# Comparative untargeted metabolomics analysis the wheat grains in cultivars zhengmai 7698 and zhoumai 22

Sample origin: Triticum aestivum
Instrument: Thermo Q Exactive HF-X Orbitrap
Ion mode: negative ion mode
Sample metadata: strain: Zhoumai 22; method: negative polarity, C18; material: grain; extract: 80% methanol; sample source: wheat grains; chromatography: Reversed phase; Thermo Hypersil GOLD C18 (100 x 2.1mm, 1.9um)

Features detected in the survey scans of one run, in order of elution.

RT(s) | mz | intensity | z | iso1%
325 | 637.2147 | 1.6e6 | - | -
325 | 621.1830 | 1.5e6 | - | -
325 | 327.1240 | 1.5e6 | - | -
325 | 185.0812 | 1.4e6 | - | -
325 | 549.1624 | 1.4e6 | - | -
326 | 195.0295 | 8.0e6 | - | -
326 | 195.0071 | 2.9e6 | - | -
326 | 429.0994 | 2.3e6 | - | -
326 | 421.1634 | 2.1e6 | - | -
326 | 639.2507 | 2.1e6 | - | -
326 | 297.1344 | 2.0e6 | - | -
326 | 783.2726 | 1.7e6 | - | -
326 | 221.0453 | 1.6e6 | - | -
326 | 409.1717 | 1.5e6 | - | -
326 | 499.1808 | 1.5e6 | - | -
326 | 1225.3825 | 1.5e6 | - | -
326 | 373.0937 | 1.5e6 | - | -
326 | 457.1929 | 1.4e6 | - | -
326 | 226.9945 | 9.5e6 | - | -
326 | 595.2039 | 9.1e6 | 1 | 29
326 | 212.9977 | 6.5e6 | - | -
326 | 533.1669 | 5.1e6 | 1 | 22
326 | 385.1869 | 4.9e6 | - | -
326 | 233.0038 | 4.5e6 | - | -
326 | 570.1735 | 4.1e6 | 1 | 31
326 | 457.1718 | 3.2e6 | - | -
326 | 131.0703 | 3.1e6 | - | -
326 | 579.1725 | 2.6e6 | - | -
326 | 615.2089 | 2.5e6 | - | -
326 | 369.1347 | 2.1e6 | - | -
326 | 206.0819 | 2.1e6 | - | -
326 | 528.1987 | 1.9e6 | - | -
326 | 403.1166 | 1.8e6 | - | -
326 | 411.1877 | 1.8e6 | - | -
326 | 799.2332 | 1.7e6 | - | -
326 | 807.3076 | 1.6e6 | - | -
326 | 403.1396 | 1.5e6 | - | -
326 | 243.1237 | 1.4e6 | - | -
327 | 434.1070 | 6.9e6 | 1 | 19
327 | 159.0654 | 5.7e6 | - | -
